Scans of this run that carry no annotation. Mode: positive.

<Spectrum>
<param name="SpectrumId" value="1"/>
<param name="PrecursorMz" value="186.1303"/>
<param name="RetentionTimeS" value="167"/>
<masses>186.1302 182.1271 181.1250 181.1029 166.9913 163.1151 163.0752 145.1039 133.0218 128.0997 127.0904 121.0658 92.9926 75.0244</masses>
<heights>100 7 58 6 12 80 7 17 5 6 10 6 5 6</heights>
</Spectrum>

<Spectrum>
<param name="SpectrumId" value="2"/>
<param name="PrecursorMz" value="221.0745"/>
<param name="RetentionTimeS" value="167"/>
<masses>221.0747 218.0153 205.1817 198.9980 197.9614 194.0895 188.0309 180.9813 178.9481 177.0524 171.0088 161.0018 148.8822 84.9616</masses>
<heights>100 11 6 9 10 8 7 11 7 14 6 6 7 7</heights>
</Spectrum>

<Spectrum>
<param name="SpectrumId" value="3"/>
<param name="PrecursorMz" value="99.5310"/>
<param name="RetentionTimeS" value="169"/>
<masses>97.0094 96.0086 95.0965 94.9974 91.9558 90.9370 89.0261 87.0042</masses>
<heights>46 72 13 29 24 22 32 100</heights>
</Spectrum>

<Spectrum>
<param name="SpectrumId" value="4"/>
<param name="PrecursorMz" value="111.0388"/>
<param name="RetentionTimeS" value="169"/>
<masses>99.0133 97.0237 96.0091 87.0050</masses>
<heights>42 13 100 68</heights>
</Spectrum>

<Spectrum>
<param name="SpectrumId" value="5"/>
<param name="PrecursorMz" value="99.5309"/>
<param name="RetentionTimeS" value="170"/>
<masses>96.0088 95.0095 90.9479 88.0223 87.0044 79.0236</masses>
<heights>49 14 14 13 100 14</heights>
</Spectrum>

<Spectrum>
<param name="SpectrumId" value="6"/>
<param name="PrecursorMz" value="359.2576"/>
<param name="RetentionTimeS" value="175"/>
<masses>359.2596 357.6559 342.2455 341.3302 341.2461 324.2485 310.1229 301.0530 245.1567 240.9968 202.1117 193.0317 181.1172 84.0823</masses>
<heights>47 12 21 12 100 12 13 10 10 14 10 11 11 12</heights>
</Spectrum>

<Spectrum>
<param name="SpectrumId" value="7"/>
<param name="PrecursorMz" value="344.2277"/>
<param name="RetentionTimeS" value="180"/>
<masses>344.2231 327.1960 324.6635 298.2215 243.1832 238.0174 215.8879 168.9680 163.0764 162.9792 111.1171 109.0992 95.0150 93.0691</masses>
<heights>100 20 15 16 15 14 18 15 26 16 13 13 17 19</heights>
</Spectrum>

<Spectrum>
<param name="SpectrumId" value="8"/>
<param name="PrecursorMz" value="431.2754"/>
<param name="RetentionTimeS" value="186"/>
<masses>431.2768 429.2608 397.1327 385.2829 379.2248 377.2810 362.1113 302.8942 261.2224 194.0358 169.0504 154.9851 145.1051 123.0469</masses>
<heights>100 5 6 7 7 6 6 6 5 6 5 12 7 10</heights>
</Spectrum>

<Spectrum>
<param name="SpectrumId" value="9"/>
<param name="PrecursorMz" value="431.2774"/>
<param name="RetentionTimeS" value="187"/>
<masses>431.2760 429.0198 383.9842 357.2623 355.2223 353.1954 316.0965 311.1036 286.1812 275.1107 270.8807 234.9498 194.9224 132.0837</masses>
<heights>100 6 6 6 9 7 6 6 7 5 6 6 5 5</heights>
</Spectrum>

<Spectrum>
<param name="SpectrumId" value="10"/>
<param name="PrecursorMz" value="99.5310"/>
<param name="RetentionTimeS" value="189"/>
<masses>97.0268 96.0080 95.0075 90.9458 87.0035</masses>
<heights>24 70 28 21 100</heights>
</Spectrum>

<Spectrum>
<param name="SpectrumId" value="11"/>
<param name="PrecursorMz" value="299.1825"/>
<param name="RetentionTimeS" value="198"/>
<masses>299.1837 297.2404 270.1005 260.1117 250.2173 237.0476 235.1328 227.1287 208.9373 163.0746 162.1364 131.0004 123.9410 86.1050</masses>
<heights>100 24 15 16 13 13 19 13 17 17 15 13 15 12</heights>
</Spectrum>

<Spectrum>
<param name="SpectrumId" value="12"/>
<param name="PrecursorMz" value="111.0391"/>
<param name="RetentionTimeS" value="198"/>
<masses>107.0168 106.0310 106.0138 100.0308 99.9501 99.0125 97.0294 96.0098 88.0220 87.0036 77.9986</masses>
<heights>25 16 16 18 12 56 21 64 53 100 23</heights>
</Spectrum>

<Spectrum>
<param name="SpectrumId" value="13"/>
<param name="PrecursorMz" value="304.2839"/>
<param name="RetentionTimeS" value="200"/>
<masses>304.2863 263.0791 229.0749 225.0241 223.1717 202.0364 187.9662 185.9844 179.0166 178.9779 167.9980 152.9901 122.0826 75.0709</masses>
<heights>100 10 10 8 9 11 9 15 8 12 9 14 16 16</heights>
</Spectrum>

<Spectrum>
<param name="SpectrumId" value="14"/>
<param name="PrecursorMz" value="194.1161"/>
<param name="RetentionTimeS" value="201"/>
<masses>194.1195 188.9351 183.0572 172.9762 162.9478 152.9451 136.0443 135.0442 133.0841 126.9962 117.9989 107.0694 98.9761</masses>
<heights>100 10 9 10 17 11 11 49 8 11 8 6 10</heights>
</Spectrum>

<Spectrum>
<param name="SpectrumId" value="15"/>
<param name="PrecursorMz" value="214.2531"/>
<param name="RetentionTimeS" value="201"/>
<masses>214.2563 173.0972 154.9798 134.9810 130.0493 126.0554 125.9853</masses>
<heights>100 10 4 5 9 8 10</heights>
</Spectrum>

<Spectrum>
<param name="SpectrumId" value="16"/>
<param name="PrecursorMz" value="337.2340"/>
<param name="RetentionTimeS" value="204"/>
<masses>337.2354 335.2282 333.1879 322.0667 317.2042 315.9232 313.1610 307.1146 277.9650 237.7787 215.9909 207.0602 166.0668 149.1346</masses>
<heights>100 7 7 7 8 9 8 7 7 13 9 8 7 7</heights>
</Spectrum>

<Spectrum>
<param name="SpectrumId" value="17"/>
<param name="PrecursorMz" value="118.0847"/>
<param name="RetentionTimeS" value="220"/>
<masses>118.0849 107.9447</masses>
<heights>100 8</heights>
</Spectrum>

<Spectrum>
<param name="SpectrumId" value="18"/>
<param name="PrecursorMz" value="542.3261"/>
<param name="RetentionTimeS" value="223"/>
<masses>542.3264 540.2551 540.1036 528.4883 519.0120 507.5014 498.5042 496.0546 442.4873 399.2665 334.9490 243.9242 184.0710 124.0729</masses>
<heights>59 7 8 16 27 26 10 8 7 8 7 7 100 8</heights>
</Spectrum>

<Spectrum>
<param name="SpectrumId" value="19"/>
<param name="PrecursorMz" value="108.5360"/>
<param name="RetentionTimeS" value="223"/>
<masses>98.0491 95.0079 87.0061 86.0027 85.9878</masses>
<heights>20 62 100 49 60</heights>
</Spectrum>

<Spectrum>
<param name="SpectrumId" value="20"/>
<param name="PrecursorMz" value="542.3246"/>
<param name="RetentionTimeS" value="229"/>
<masses>542.3276 528.9940 519.0086 507.5107 498.9912 498.4902 471.2852 449.2585 399.2682 184.0723 162.0240 125.0002 104.1092 79.0239</masses>
<heights>94 10 12 15 13 20 15 16 50 100 9 17 17 11</heights>
</Spectrum>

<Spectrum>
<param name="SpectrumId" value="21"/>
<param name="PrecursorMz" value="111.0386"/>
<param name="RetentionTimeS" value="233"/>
<masses>99.0141 97.0276 96.0097 92.0506 88.0227 87.0036 86.9833 79.0182 77.9978</masses>
<heights>28 10 61 8 12 100 13 12 11</heights>
</Spectrum>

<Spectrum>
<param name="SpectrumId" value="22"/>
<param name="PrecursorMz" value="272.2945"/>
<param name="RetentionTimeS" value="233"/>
<masses>272.2937 266.9799 242.1916 237.1864 231.9648 215.0703 194.9327 170.9571 169.9509 153.9374 152.9480 139.0744 136.9754 135.1103</masses>
<heights>100 8 7 8 9 7 8 15 7 8 9 7 19 7</heights>
</Spectrum>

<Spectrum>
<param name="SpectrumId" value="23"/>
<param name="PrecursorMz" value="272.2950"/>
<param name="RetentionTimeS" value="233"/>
<masses>272.2939 266.9807 256.1826 250.9824 240.1005 230.9522 206.9795 170.9544 158.0578 151.1116 106.0857 101.0032 88.0773 85.0999</masses>
<heights>100 5 8 8 6 6 7 9 5 4 6 4 6 5</heights>
</Spectrum>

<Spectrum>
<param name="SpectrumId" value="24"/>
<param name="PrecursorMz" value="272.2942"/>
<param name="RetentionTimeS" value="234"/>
<masses>272.2922 266.9750 265.0840 255.1665 248.9698 231.9637 230.9416 210.9550 195.9471 190.9633 188.9660 172.9937 170.9588 136.9727</masses>
<heights>100 7 8 9 8 8 7 11 6 6 6 7 7 12</heights>
</Spectrum>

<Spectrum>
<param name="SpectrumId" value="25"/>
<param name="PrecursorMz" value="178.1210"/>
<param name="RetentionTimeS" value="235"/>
<masses>178.1233 156.0263 155.9752 155.0564 153.9584 150.9563 150.0121 140.9927 134.9796 127.0242 119.0471 101.0024 92.0020 74.9294</masses>
<heights>100 10 10 12 16 9 11 6 8 19 13 77 11 8</heights>
</Spectrum>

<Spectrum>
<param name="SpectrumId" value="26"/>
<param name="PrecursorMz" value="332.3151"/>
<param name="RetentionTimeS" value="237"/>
<masses>332.3176 314.1045 309.0200 279.7100 265.8839 254.9849 251.2897 250.8205 237.0193 236.9676 220.0674 176.9756 161.0305 144.0335</masses>
<heights>100 11 9 11 9 14 9 12 17 15 13 24 12 10</heights>
</Spectrum>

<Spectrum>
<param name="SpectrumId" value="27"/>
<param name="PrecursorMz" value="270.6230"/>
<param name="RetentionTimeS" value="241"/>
<masses>258.1474 251.2023 228.9778 228.8494 223.1405 210.9656 195.1431 193.1979 188.9658 184.0732 177.0257 154.9484 136.9309 135.0790</masses>
<heights>39 34 100 31 42 68 31 38 53 31 38 34 62 38</heights>
</Spectrum>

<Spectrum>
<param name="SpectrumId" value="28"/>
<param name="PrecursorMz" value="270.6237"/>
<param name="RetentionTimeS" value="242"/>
<masses>266.9836 260.8723 248.9693 246.9948 228.8737 228.2674 222.9685 179.9746 172.9490 135.0086 124.9980 121.0967 117.0695 101.0024</masses>
<heights>72 57 100 49 45 45 45 49 58 55 60 45 45 64</heights>
</Spectrum>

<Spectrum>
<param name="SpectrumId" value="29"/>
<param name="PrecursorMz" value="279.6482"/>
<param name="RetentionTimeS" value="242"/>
<masses>263.0576 254.9630 252.9965 241.1719 241.1242 240.0992 230.9815 207.1796 181.0247 180.9644 164.0386 139.0296 100.0758 99.9161</masses>
<heights>40 39 61 37 65 100 53 40 46 58 53 46 58 72</heights>
</Spectrum>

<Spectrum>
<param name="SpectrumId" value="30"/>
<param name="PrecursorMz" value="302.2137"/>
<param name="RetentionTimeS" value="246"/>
<masses>302.2146 285.1859 284.2940 283.2918 282.2779 258.9940 254.2904 225.1419 207.0549 198.2221 158.9311 101.0787 81.0718 79.0178</masses>
<heights>100 16 16 12 14 11 11 20 12 11 10 9 16 11</heights>
</Spectrum>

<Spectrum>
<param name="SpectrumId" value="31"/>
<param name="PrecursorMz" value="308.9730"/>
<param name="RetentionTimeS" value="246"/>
<masses>303.0895 285.0709 274.0914 266.9777 250.9723 248.9684 232.9964 214.9919 188.9653 187.1200 170.9563 154.9833 152.9438 136.9721</masses>
<heights>37 100 21 37 27 37 35 24 29 20 24 71 28 62</heights>
</Spectrum>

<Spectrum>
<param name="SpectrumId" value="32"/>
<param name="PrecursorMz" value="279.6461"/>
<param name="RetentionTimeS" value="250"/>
<masses>259.1177 240.1026 228.2881 184.0712 172.9501 167.0452 163.9524 154.9418 149.0130 146.0305 136.9307 118.9218 107.0852 105.1116</masses>
<heights>24 41 24 100 27 42 22 29 22 24 47 23 21 23</heights>
</Spectrum>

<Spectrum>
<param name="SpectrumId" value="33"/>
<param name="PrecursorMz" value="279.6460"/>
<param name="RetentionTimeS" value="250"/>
<masses>253.0394 240.9947 240.1065 208.0941 204.9457 192.9541 184.0722 177.1643 149.0248 135.0802 129.0910 125.0014 104.1098 99.0478</masses>
<heights>71 41 100 41 43 40 51 47 94 46 43 69 79 57</heights>
</Spectrum>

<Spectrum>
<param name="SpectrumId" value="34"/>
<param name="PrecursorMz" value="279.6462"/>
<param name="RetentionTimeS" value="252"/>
<masses>260.1339 258.0976 258.0237 240.9741 239.9358 237.9003 236.9830 218.0220 206.0971 169.8997 154.9413 149.1289 101.9991 81.0704</masses>
<heights>71 74 74 71 81 71 65 94 77 74 97 71 74 100</heights>
</Spectrum>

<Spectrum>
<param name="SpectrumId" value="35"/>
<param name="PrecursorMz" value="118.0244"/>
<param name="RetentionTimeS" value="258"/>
<masses>116.0059 79.0160</masses>
<heights>74 100</heights>
</Spectrum>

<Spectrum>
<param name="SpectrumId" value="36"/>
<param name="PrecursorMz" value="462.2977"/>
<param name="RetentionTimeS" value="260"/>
<masses>462.2965 451.3759 444.2762 352.6522 308.2981 291.2775 290.2791 267.2638 247.2434 198.0516 190.9642 178.1504 137.0485 136.1193</masses>
<heights>100 5 9 5 9 6 18 5 5 13 5 5 5 5</heights>
</Spectrum>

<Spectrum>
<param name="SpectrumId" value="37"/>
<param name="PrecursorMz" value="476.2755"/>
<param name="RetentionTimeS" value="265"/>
<masses>476.2767 458.2688 436.7704 434.2418 433.2314 423.2445 416.2275 414.0063 389.4438 353.2642 339.2894 314.2789 218.9966 143.0173</masses>
<heights>100 9 12 20 75 8 16 9 9 13 9 13 9 11</heights>
</Spectrum>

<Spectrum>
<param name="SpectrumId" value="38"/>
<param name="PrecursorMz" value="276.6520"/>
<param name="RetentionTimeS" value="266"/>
<masses>274.0932 274.0216 268.1601 260.1383 255.9981 255.8855 246.1185 233.9404 232.1232 216.9785 184.0772 180.9510 136.9285 104.1030</masses>
<heights>51 55 65 62 67 100 60 44 51 44 75 45 47 47</heights>
</Spectrum>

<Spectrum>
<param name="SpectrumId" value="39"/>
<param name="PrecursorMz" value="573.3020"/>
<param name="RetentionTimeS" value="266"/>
<masses>573.2943 571.3580 570.3516 556.2911 555.2863 537.2812 459.2682 387.2813 317.0593 314.2762 313.2744 184.0716 124.9993 104.1081</masses>
<heights>6 7 17 9 23 12 5 11 6 26 100 21 6 11</heights>
</Spectrum>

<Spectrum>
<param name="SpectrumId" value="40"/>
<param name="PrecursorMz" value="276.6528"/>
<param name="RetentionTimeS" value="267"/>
<masses>268.1559 261.2209 256.0011 249.1457 214.9447 188.9239 184.0736 167.0429 149.0453 148.0349 136.9992 136.9302 112.9912 104.1034</masses>
<heights>85 44 49 36 36 71 100 63 60 74 52 37 53 37</heights>
</Spectrum>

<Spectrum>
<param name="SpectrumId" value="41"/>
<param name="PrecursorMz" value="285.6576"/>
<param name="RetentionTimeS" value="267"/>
<masses>277.1641 276.1442 267.8521 267.8152 265.9906 228.9807 211.9712 198.9729 184.0729 180.9563 172.9508 171.9654 167.0451 118.9199</masses>
<heights>43 57 45 58 45 36 42 36 100 70 34 54 38 36</heights>
</Spectrum>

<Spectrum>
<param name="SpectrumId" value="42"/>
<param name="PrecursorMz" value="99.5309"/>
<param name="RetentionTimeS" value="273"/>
<masses>97.0285 96.0112 95.0035 90.9469 87.0056 85.9737</masses>
<heights>51 49 61 53 100 61</heights>
</Spectrum>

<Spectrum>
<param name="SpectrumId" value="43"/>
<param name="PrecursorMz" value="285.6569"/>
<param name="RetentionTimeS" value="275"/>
<masses>277.1452 267.1477 246.1243 244.0280 240.0927 231.9371 225.0029 207.1364 184.0652 175.0184 142.0200 136.9308 129.9906 116.0053</masses>
<heights>77 57 74 54 57 71 57 100 57 57 66 91 60 100</heights>
</Spectrum>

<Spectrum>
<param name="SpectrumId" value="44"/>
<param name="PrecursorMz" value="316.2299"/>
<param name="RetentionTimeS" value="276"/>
<masses>316.2296 312.0305 306.1165 301.2148 276.1357 267.1209 240.9886 210.9638 168.9635 137.9840 112.9910 97.0933 86.9914 83.0830</masses>
<heights>100 14 9 12 10 10 17 9 8 8 8 9 10 8</heights>
</Spectrum>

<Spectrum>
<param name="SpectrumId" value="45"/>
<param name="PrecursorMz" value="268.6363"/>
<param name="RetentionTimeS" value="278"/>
<masses>265.0335 258.0532 242.0337 213.9246 187.0569 184.0766 170.9175 169.0454 167.0458 150.0205 142.9659 131.0014 124.9987 104.1074</masses>
<heights>37 27 26 30 27 100 47 29 27 27 30 31 50 28</heights>
</Spectrum>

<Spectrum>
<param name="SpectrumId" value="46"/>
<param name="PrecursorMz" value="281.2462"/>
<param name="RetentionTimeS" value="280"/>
<masses>270.1189 247.2432 245.2266 228.9853 216.9802 190.9588 184.0714 172.9544 162.9473 139.1482 121.1050 118.9176 112.9887 97.1031</masses>
<heights>35 42 35 33 53 37 100 59 37 35 42 34 39 69</heights>
</Spectrum>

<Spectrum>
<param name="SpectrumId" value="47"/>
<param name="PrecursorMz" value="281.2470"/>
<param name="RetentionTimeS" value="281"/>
<masses>281.2451 263.2196 251.1134 240.0975 210.9419 207.9344 195.1255 184.0720 184.0462 180.9546 172.9444 136.9281 131.0016 83.0832</masses>
<heights>26 27 23 44 19 20 18 100 22 23 37 37 29 37</heights>
</Spectrum>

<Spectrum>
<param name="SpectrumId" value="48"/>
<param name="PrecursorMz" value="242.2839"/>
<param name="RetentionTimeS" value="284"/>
<masses>242.2869 227.0786 217.0636 211.2490 206.1134 198.9984 194.9354 180.9801 162.9723 149.1183 109.0995 102.9695 99.1219 84.9584</masses>
<heights>100 6 7 8 8 19 6 15 16 5 5 4 6 15</heights>
</Spectrum>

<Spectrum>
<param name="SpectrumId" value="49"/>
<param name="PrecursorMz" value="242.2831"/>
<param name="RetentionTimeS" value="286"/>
<masses>215.0362 200.9942 198.9861 184.0764 182.9778 180.9825 177.9806 164.9701 162.9730 134.9763 116.0007 84.9608</masses>
<heights>16 22 36 9 23 100 8 7 28 12 16 16</heights>
</Spectrum>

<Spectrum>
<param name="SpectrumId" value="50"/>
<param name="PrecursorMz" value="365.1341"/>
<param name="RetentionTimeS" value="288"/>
<masses>365.1333 363.2207 357.2204 330.0121 326.0507 322.9350 305.2085 297.0991 266.2904 243.0990 212.9364 167.0446 164.9215 101.0057</masses>
<heights>100 16 16 10 14 12 11 13 10 16 11 10 10 12</heights>
</Spectrum>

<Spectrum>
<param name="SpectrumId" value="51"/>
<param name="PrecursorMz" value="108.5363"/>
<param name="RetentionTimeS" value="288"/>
<masses>107.0213 100.0157 99.8794 98.0048 96.0094 95.0100 94.0090 87.0045 86.0064 85.9840 79.0218</masses>
<heights>30 36 16 32 32 28 38 33 100 43 53</heights>
</Spectrum>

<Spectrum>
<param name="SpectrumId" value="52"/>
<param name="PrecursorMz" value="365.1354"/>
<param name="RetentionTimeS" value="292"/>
<masses>365.1350 363.1604 342.2380 330.9517 293.2903 287.9213 278.1287 260.8636 251.0247 230.9029 175.1314 172.9525 170.9713 154.9431</masses>
<heights>100 10 13 13 11 13 13 11 10 10 13 9 14 9</heights>
</Spectrum>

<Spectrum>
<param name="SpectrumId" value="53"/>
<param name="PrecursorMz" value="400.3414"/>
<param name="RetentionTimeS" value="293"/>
<masses>400.3438 386.9758 361.1728 353.7668 343.2592 343.2071 342.2661 341.2621 339.2222 307.1312 184.0715 144.1002 137.0460 85.0301</masses>
<heights>100 3 2 2 2 2 3 4 5 3 2 3 2 18</heights>
</Spectrum>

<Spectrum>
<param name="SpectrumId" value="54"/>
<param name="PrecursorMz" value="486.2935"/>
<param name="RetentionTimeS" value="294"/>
<masses>486.2967 471.1368 468.2738 463.7727 450.2265 444.2596 443.2539 432.7482 404.4115 341.1569 314.2747 313.2749 287.0174 176.9941</masses>
<heights>60 8 10 13 9 23 49 9 9 8 24 100 8 27</heights>
</Spectrum>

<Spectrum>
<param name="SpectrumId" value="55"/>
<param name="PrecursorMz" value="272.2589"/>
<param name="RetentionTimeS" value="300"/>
<masses>272.2604 254.2363 252.1288 248.9773 244.2600 243.8467 230.9672 228.9702 225.9650 203.0226 192.9539 190.9587 186.0915 172.9960</masses>
<heights>100 14 9 14 23 14 14 9 9 15 14 8 13 12</heights>
</Spectrum>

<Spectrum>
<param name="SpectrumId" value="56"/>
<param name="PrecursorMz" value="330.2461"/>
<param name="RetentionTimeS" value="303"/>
<masses>330.2436 328.3044 313.2221 313.0930 312.3208 308.9737 282.9596 254.9517 239.2156 228.2621 179.9810 176.9712 83.0907 81.0602</masses>
<heights>100 15 14 10 17 11 11 9 10 12 10 10 13 13</heights>
</Spectrum>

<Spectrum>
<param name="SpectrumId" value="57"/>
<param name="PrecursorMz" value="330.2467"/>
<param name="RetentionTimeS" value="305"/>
<masses>330.2478 314.0885 313.1849 284.2400 268.1485 250.9640 231.9686 227.2487 226.2605 225.1287 219.0032 200.9001 194.9786 124.0381</masses>
<heights>100 12 19 20 14 10 13 12 12 12 13 13 11 10</heights>
</Spectrum>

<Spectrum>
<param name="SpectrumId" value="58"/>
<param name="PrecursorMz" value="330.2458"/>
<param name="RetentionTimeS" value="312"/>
<masses>330.2441 313.2152 310.1625 308.1115 284.2403 284.2128 240.2747 226.2583 216.0620 159.0095 150.1390 89.0573 81.0668 79.0216</masses>
<heights>100 9 4 5 15 5 7 11 4 5 4 8 6 4</heights>
</Spectrum>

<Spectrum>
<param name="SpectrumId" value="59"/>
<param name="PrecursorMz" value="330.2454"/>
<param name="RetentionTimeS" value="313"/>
<masses>330.2447 323.2272 318.1812 285.2393 284.2423 271.9751 246.9849 240.1068 236.9420 227.2522 203.1211 112.9904 88.0770 76.0216</masses>
<heights>100 6 6 10 11 14 6 10 6 6 7 5 6 6</heights>
</Spectrum>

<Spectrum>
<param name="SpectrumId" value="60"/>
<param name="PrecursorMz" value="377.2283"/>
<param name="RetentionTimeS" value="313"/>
<masses>377.2276 375.2439 354.6998 338.9143 337.1627 335.0886 328.1530 319.1530 301.1452 221.0161 188.9252 184.0695 180.0960 171.0041</masses>
<heights>100 6 7 8 10 6 8 6 16 10 8 7 6 6</heights>
</Spectrum>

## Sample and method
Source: Mus musculus
Mass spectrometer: Bruker impact HD (Q-TOF)
Preparation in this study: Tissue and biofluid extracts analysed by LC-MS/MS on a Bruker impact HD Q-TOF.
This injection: time: embryonic day 17.5
Study: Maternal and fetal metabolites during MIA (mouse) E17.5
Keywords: Microbiome, pregnancy, fetomaternal
Repository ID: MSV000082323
